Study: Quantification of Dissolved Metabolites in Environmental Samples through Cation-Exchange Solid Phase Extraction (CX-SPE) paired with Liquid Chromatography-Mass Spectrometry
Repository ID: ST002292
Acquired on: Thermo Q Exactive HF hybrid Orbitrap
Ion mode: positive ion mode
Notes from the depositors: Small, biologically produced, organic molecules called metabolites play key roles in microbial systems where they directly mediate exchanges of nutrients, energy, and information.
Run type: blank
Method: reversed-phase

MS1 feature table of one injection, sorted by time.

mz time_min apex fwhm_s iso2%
99.014 3.88 4.9e4 3 -
185.117 3.88 1.1e5 3 -
142.123 3.88 7.5e4 4 -
98.985 3.88 6.3e4 8 -
188.128 3.89 1.2e5 3 -
202.144 3.89 6.6e4 6 -
191.128 3.89 5.2e4 4 -
170.118 3.90 1.9e5 3 -
172.133 3.90 1.1e5 8 -
369.288 3.90 5.9e4 11 -
230.175 3.91 7.3e4 4 -
213.078 3.91 4.9e4 11 -
167.107 3.91 1.7e5 5 -
160.031 3.93 1.6e5 170 -
102.533 3.93 1.5e5 3 -
185.982 3.93 4.8e4 7 -
188.564 3.94 3.0e5 5 -
208.985 3.95 5.4e4 11 -
100.510 3.96 5.4e4 5 -
163.003 3.97 7.2e4 15 -
174.995 3.97 5.9e4 97 -
102.533 3.97 1.2e5 3 -
188.564 3.98 2.7e5 3 -
207.159 3.98 1.3e5 4 -
252.217 3.98 1.0e5 3 -
229.141 3.99 1.0e5 3 -
237.149 3.99 6.0e4 5 -
178.159 4.00 9.9e4 10 -
137.060 4.01 1.1e5 4 -
212.119 4.02 5.9e4 4 -
188.564 4.02 2.4e5 3 -
203.976 4.02 5.3e4 63 -
165.091 4.03 2.7e5 4 -
102.533 4.03 1.5e5 3 -
157.123 4.03 5.1e4 9 -
139.112 4.03 1.1e5 5 -
111.021 4.04 3.3e5 34 -
137.096 4.04 9.1e4 4 -
217.107 4.04 6.1e4 2 -
185.982 4.04 4.9e4 3 -
